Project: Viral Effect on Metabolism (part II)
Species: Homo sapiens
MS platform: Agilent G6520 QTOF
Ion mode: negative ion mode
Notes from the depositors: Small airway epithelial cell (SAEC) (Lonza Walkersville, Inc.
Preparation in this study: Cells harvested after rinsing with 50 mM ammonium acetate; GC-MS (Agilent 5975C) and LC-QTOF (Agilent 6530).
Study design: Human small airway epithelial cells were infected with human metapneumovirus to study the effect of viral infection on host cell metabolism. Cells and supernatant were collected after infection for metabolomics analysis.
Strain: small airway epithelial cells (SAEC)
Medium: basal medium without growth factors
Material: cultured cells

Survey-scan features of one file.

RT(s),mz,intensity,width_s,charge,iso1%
759,515.292,2.8e3,113,-,-
759,471.259,1.8e3,29,-,-
759,609.354,1.5e3,106,-,-
759,501.266,1.4e3,64,-,-
759,174.955,1.4e3,6,-,-
759,373.207,1.2e3,33,-,-
759,497.283,1.1e3,32,-,-
760,201.026,3.4e3,45,-,-
760,274.053,3.0e3,130,-,-
760,517.286,2.3e3,70,-,-
760,513.295,2.2e3,79,-,-
760,444.243,1.8e3,40,-,-
760,180.993,1.7e3,8,-,-
760,450.306,1.7e3,34,-,-
760,248.043,1.6e3,10,-,-
761,345.088,1.8e3,91,-,-
761,347.213,1.6e3,111,-,-
761,502.252,1.6e3,50,-,-
761,662.372,1.2e3,31,-,-
761,352.860,1.2e3,8,-,-
761,636.357,1.1e3,33,-,-
762,505.270,1.6e3,53,-,-
762,529.287,1.6e3,22,-,-
762,339.035,1.5e3,53,-,-
762,276.049,1.2e3,107,-,-
762,275.053,1.2e3,11,-,-
762,499.280,1.1e3,16,-,-
763,116.963,3.3e3,54,-,-
763,230.990,2.1e3,70,-,-
763,61.989,1.5e3,140,-,-
763,276.053,1.2e3,16,-,-
764,188.903,2.0e3,40,-,-
764,504.287,1.2e3,15,-,-
764,254.877,1.2e3,8,-,-
765,132.994,1.5e3,9,-,-
765,310.873,1.5e3,8,-,-
766,244.905,1.6e3,28,-,-
766,257.045,1.2e3,22,-,-
767,503.277,2.5e3,42,-,-
767,342.824,1.9e3,23,-,-
767,325.020,1.8e3,42,-,-
767,491.274,1.2e3,33,-,-
768,202.054,2.9e3,53,-,-
768,260.880,2.6e3,26,-,-
768,511.303,1.6e3,14,-,-
769,276.854,2.1e3,25,-,-
769,220.065,2.0e3,129,-,-
770,304.170,1.8e3,65,-,-
770,446.248,1.6e3,9,-,-
770,445.268,1.2e3,13,-,-
770,519.283,1.1e3,56,-,-
771,449.289,3.1e3,104,-,-
771,463.281,2.3e3,44,1,44
771,180.990,1.8e3,10,-,-
771,391.247,1.8e3,92,-,-
771,420.249,1.4e3,9,-,-
771,565.323,1.2e3,6,-,-
772,236.862,3.5e3,27,-,-
772,514.299,3.0e3,80,-,-
772,435.285,2.7e3,94,-,-
772,591.335,2.1e3,115,-,-
772,460.306,1.6e3,16,-,-
772,516.285,1.4e3,30,-,-
772,261.059,1.2e3,25,-,-
772,310.876,1.1e3,19,-,-
772,273.240,1.1e3,39,-,-
773,448.266,2.0e3,102,-,-
773,165.021,1.5e3,7,-,-
773,271.014,1.5e3,19,-,-
773,345.086,1.4e3,10,-,-
773,192.956,1.3e3,16,-,-
773,497.278,1.2e3,9,-,-
774,334.143,1.5e3,104,-,-
774,462.272,1.5e3,18,-,-
774,255.023,1.1e3,13,-,-
774,497.274,1.1e3,21,-,-
774,540.314,1.1e3,42,-,-
775,475.299,2.0e3,116,-,-
775,460.294,1.6e3,15,-,-
775,222.887,1.5e3,29,-,-
775,265.147,1.1e3,36,-,-
776,174.059,2.4e3,136,-,-
776,471.263,1.8e3,28,-,-
776,60.994,1.7e3,25,-,-
776,529.289,1.6e3,10,-,-
776,419.249,1.2e3,13,-,-
776,501.271,1.2e3,15,-,-
776,415.277,1.1e3,23,-,-
777,476.331,2.5e3,41,-,-
777,583.344,1.5e3,33,-,-
777,275.106,1.4e3,24,-,-
777,450.313,1.4e3,16,-,-
777,253.217,1.3e3,40,-,-
777,351.095,1.2e3,30,-,-
777,533.256,1.1e3,11,-,-
777,409.279,1.1e3,11,-,-
778,473.280,2.5e3,90,-,-
778,463.286,2.3e3,13,-,-
778,248.048,1.3e3,11,-,-
778,662.372,1.2e3,17,-,-
778,365.113,1.1e3,12,-,-
778,495.273,1.1e3,23,-,-
779,271.019,1.6e3,9,-,-
779,624.405,1.3e3,84,-,-
779,174.954,1.1e3,20,-,-
780,205.053,2.0e3,67,-,-
780,271.084,1.8e3,17,-,-
780,445.278,1.3e3,12,-,-
780,377.185,1.1e3,7,-,-
781,472.254,1.7e3,24,-,-
781,365.234,1.7e3,9,-,-
781,531.292,1.2e3,10,-,-
782,291.101,2.2e3,53,-,-
782,255.025,1.4e3,11,-,-
782,165.024,1.2e3,38,-,-
782,406.245,1.2e3,32,-,-
783,262.075,1.5e3,11,-,-
783,132.996,1.4e3,41,-,-
783,474.269,1.3e3,12,-,-
784,263.039,2.0e3,26,-,-
784,180.991,1.6e3,108,-,-
784,983.997,1.3e3,52,-,-
785,287.046,1.6e3,11,-,-
785,291.923,1.3e3,8,-,-
785,192.958,1.1e3,14,-,-
786,287.049,1.6e3,11,-,-
786,275.951,1.4e3,6,-,-
786,194.004,1.3e3,8,-,-
786,444.242,1.1e3,5,-,-
787,209.978,2.3e3,6,-,-
788,115.004,2.6e3,11,-,-
788,88.041,1.3e3,11,-,-
789,339.025,3.0e3,8,-,-
789,361.002,1.6e3,7,-,-
790,305.939,2.9e3,18,-,-
790,239.968,2.7e3,18,-,-
790,323.047,2.1e3,7,-,-
790,266.005,1.6e3,15,-,-
790,114.020,1.1e3,9,-,-
792,204.004,1.4e3,15,-,-
792,225.992,1.1e3,17,-,-
793,538.043,3.2e3,10,1,23
793,544.051,2.9e3,11,-,-
793,406.966,2.7e3,13,-,-
793,576.002,2.3e3,10,-,-
793,241.965,1.1e3,18,-,-
794,522.067,2.8e3,10,1,23
794,885.064,2.6e3,12,1,29
794,1038.125,1.7e3,9,1,54
794,582.006,1.4e3,12,-,-
795,560.026,3.6e3,11,1,23
795,186.005,3.3e3,13,-,-
795,853.116,3.3e3,9,1,44
795,228.045,1.5e3,12,-,-
795,747.040,1.2e3,10,1,41
795,250.030,1.1e3,25,-,-
796,1054.099,1.7e3,10,1,45
796,554.017,1.4e3,9,-,-
796,250.027,1.2e3,9,-,-
796,809.151,1.2e3,8,-,-
796,597.982,1.1e3,12,-,-
797,185.005,2.5e3,15,-,-
797,687.105,1.5e3,10,-,-
797,247.051,1.4e3,6,-,-
799,684.081,2.6e3,17,1,30
799,430.982,1.1e3,5,-,-
800,208.020,3.6e3,17,-,-
800,273.991,1.1e3,16,-,-
801,289.965,3.0e3,21,-,-
801,396.073,1.3e3,17,-,-
802,722.041,1.3e3,17,-,-
804,182.043,1.4e3,5,-,-
805,488.282,2.4e3,6,-,-
805,365.235,1.7e3,10,-,-
805,471.265,1.4e3,12,-,-
806,260.880,1.2e3,10,-,-
806,491.277,1.1e3,9,-,-
807,495.273,1.1e3,46,-,-
807,540.307,1.1e3,8,-,-
808,445.280,1.2e3,14,-,-
808,446.248,1.1e3,9,-,-
809,463.284,2.2e3,11,-,-
809,418.252,1.9e3,76,-,-
809,470.253,1.8e3,75,-,-
809,236.863,1.8e3,27,-,-
809,513.294,1.7e3,4,-,-
809,132.996,1.6e3,10,-,-
809,345.087,1.3e3,34,-,-
809,490.285,1.3e3,19,-,-
809,271.082,1.3e3,12,-,-
809,176.981,1.1e3,23,-,-
810,432.264,2.1e3,79,-,-
810,261.128,1.5e3,27,-,-
811,271.018,1.3e3,10,-,-
811,195.033,1.3e3,10,-,-
811,262.072,1.3e3,17,-,-
811,232.923,1.2e3,8,-,-
812,635.358,2.0e3,77,-,-
812,448.268,1.9e3,73,-,-
812,271.025,1.6e3,11,-,-
812,174.957,1.4e3,17,-,-
812,529.283,1.3e3,71,-,-
812,255.024,1.1e3,13,-,-
812,297.202,1.1e3,45,-,-
813,461.281,3.6e3,26,-,-
813,463.276,2.6e3,12,1,35
813,364.237,1.9e3,79,-,-
813,450.307,1.6e3,8,-,-
813,375.177,1.5e3,16,-,-
813,263.105,1.2e3,29,-,-
814,488.284,2.5e3,20,-,-
814,304.171,2.1e3,18,-,-
814,365.229,1.7e3,12,-,-
815,291.101,2.1e3,21,-,-
815,513.286,1.6e3,67,-,-
815,351.096,1.5e3,30,-,-
815,502.255,1.4e3,14,-,-
815,530.304,1.3e3,25,-,-
815,409.279,1.2e3,43,-,-
816,517.285,1.7e3,69,1,46
816,260.007,1.3e3,16,-,-
816,339.035,1.2e3,37,-,-
817,167.035,1.7e3,13,-,-
817,318.261,1.5e3,37,-,-
817,661.369,1.1e3,24,-,-
818,78.960,3.7e3,14,-,-
818,152.016,1.6e3,11,-,-
818,390.134,1.1e3,21,-,-
819,503.277,2.0e3,58,-,-
819,450.312,1.9e3,54,-,-
819,608.383,1.6e3,81,-,-
819,95.962,1.6e3,16,-,-
819,663.354,1.5e3,27,-,-
819,444.245,1.4e3,29,-,-
819,318.148,1.2e3,79,-,-
819,505.275,1.2e3,40,-,-
819,477.318,1.1e3,14,-,-
820,502.248,1.2e3,16,-,-
820,276.221,1.2e3,72,-,-
820,502.345,1.1e3,75,-,-
821,591.336,2.0e3,77,-,-
821,592.329,1.4e3,78,-,-
821,152.011,1.2e3,9,-,-
822,515.293,2.1e3,77,-,-
822,123.994,1.1e3,18,-,-
823,462.278,1.5e3,48,-,-
823,662.372,1.3e3,72,-,-
824,194.939,1.3e3,12,-,-
824,365.110,1.2e3,25,-,-
825,530.966,2.4e3,11,-,-
825,258.921,1.3e3,34,-,-
825,580.965,1.2e3,14,-,-
825,260.886,1.1e3,8,-,-
826,638.952,2.7e3,10,-,-
826,503.283,1.4e3,14,-,-
826,446.255,1.4e3,11,-,-
826,688.949,1.1e3,10,-,-
827,472.255,1.8e3,74,-,-
828,480.969,2.4e3,12,-,-
828,334.144,1.8e3,77,-,-
828,474.268,1.5e3,14,-,-
828,501.271,1.3e3,22,-,-
830,588.955,2.8e3,11,-,-
830,291.103,2.1e3,20,-,-
830,645.446,1.3e3,15,-,-
831,488.281,2.2e3,55,-,-
831,530.298,1.1e3,7,-,-
832,514.300,3.2e3,76,-,-
832,188.939,2.8e3,53,-,-
832,61.989,1.9e3,78,-,-
832,609.353,1.8e3,69,-,-
832,663.353,1.6e3,50,-,-
832,230.996,1.6e3,12,-,-
832,490.281,1.3e3,13,-,-
833,271.081,1.5e3,43,-,-
833,253.071,1.4e3,12,-,-
833,253.219,1.1e3,15,-,-
834,154.915,3.5e3,42,-,-
834,538.957,3.0e3,13,-,-
834,254.022,1.4e3,29,-,-
835,430.973,2.5e3,15,-,-
835,174.955,1.8e3,9,-,-
836,297.106,2.9e3,14,-,-
836,488.286,2.0e3,15,-,-
836,533.258,1.2e3,13,-,-
836,477.319,1.1e3,10,-,-
837,313.082,2.3e3,14,-,-
837,491.279,1.1e3,36,-,-
837,195.035,1.1e3,17,-,-
838,313.079,2.3e3,15,-,-
839,511.270,1.5e3,9,-,-
839,444.251,1.2e3,14,-,-
839,257.115,1.2e3,12,-,-
840,192.070,1.5e3,84,-,-
840,485.255,1.1e3,16,-,-
841,351.094,1.6e3,36,-,-
841,260.881,1.4e3,51,-,-
841,277.057,1.3e3,36,-,-
841,755.456,1.3e3,80,-,-
841,248.046,1.2e3,38,-,-
842,261.126,1.6e3,42,-,-
842,444.243,1.3e3,45,-,-
842,530.304,1.2e3,17,-,-
842,130.994,1.2e3,72,-,-
842,665.334,1.2e3,57,-,-
843,274.102,2.0e3,15,-,-
844,263.039,2.4e3,40,-,-
844,619.334,1.2e3,45,-,-
845,304.170,2.1e3,78,-,-
845,445.281,1.5e3,15,-,-
845,637.345,1.5e3,77,-,-
845,502.255,1.2e3,31,-,-
845,565.323,1.1e3,11,-,-
845,392.240,1.1e3,39,-,-
846,475.300,2.1e3,76,-,-
846,375.177,1.1e3,9,-,-
847,473.282,3.1e3,66,-,-
847,380.975,2.0e3,19,-,-
847,488.960,2.0e3,21,-,-
847,205.053,1.9e3,55,-,-
847,276.854,1.5e3,38,-,-
848,263.102,1.5e3,16,-,-
848,377.188,1.1e3,10,-,-
850,236.862,2.4e3,49,-,-
850,72.970,1.3e3,64,-,-
850,477.317,1.1e3,10,-,-
851,365.231,1.9e3,32,-,-
851,330.986,1.4e3,53,-,-
851,156.987,1.3e3,10,-,-
851,406.247,1.1e3,37,-,-
851,563.356,1.1e3,19,-,-
851,531.293,1.1e3,8,-,-
852,262.076,1.6e3,58,-,-
852,583.348,1.5e3,64,-,-
852,474.273,1.5e3,42,-,-
852,318.263,1.3e3,30,-,-
852,533.264,1.1e3,13,-,-
853,289.115,2.2e3,13,-,-
853,222.888,1.2e3,48,-,-
854,274.053,2.4e3,73,-,-
854,417.270,2.2e3,75,-,-
854,419.257,1.2e3,10,-,-
855,202.054,3.4e3,75,-,-
856,609.355,1.6e3,26,-,-
856,446.251,1.3e3,6,-,-
857,154.916,3.5e3,15,-,-
857,174.059,2.4e3,77,-,-
857,196.994,2.2e3,71,-,-
857,209.069,2.2e3,149,-,-
857,194.940,1.8e3,67,-,-
857,471.262,1.6e3,63,-,-
857,230.998,1.4e3,11,-,-
858,263.039,2.0e3,5,-,-
858,271.023,2.0e3,30,-,-
858,132.997,1.8e3,109,-,-
858,414.253,1.8e3,87,-,-
858,418.257,1.5e3,9,-,-
858,375.182,1.4e3,59,-,-
858,445.269,1.1e3,15,-,-
858,531.285,1.1e3,25,-,-
859,171.139,1.7e3,65,-,-
859,503.282,1.5e3,26,-,-
859,365.109,1.3e3,48,-,-
859,318.260,1.2e3,30,-,-
859,263.101,1.2e3,7,-,-
860,477.324,1.3e3,10,-,-
860,388.133,1.2e3,26,-,-
860,397.152,1.1e3,30,-,-
861,463.284,2.2e3,32,-,-
861,460.303,1.8e3,59,-,-
861,462.273,1.3e3,6,-,-
861,419.263,1.2e3,10,-,-
861,485.261,1.2e3,37,-,-
861,377.191,1.2e3,17,-,-
862,391.248,2.0e3,67,-,-
862,60.994,1.9e3,76,-,-
862,516.292,1.2e3,11,-,-
863,450.311,1.6e3,9,-,-
863,306.077,1.5e3,8,-,-
864,232.923,2.5e3,57,-,-
865,230.991,1.7e3,9,-,-
865,445.279,1.4e3,8,-,-
865,530.294,1.2e3,21,-,-
865,176.982,1.1e3,25,-,-
866,291.101,2.8e3,37,-,-
866,415.276,1.2e3,75,-,-
866,404.231,1.2e3,87,-,-
867,220.065,2.2e3,75,-,-
867,347.211,1.8e3,81,-,-
867,511.283,1.2e3,12,-,-
867,462.283,1.2e3,20,-,-
867,406.248,1.1e3,18,-,-
868,473.284,2.8e3,15,-,-
868,205.052,1.8e3,16,-,-
868,375.178,1.3e3,5,-,-
868,540.312,1.3e3,59,-,-
869,253.071,1.8e3,36,-,-
869,210.916,1.6e3,47,-,-
869,241.218,1.4e3,21,-,-
869,286.047,1.1e3,49,-,-
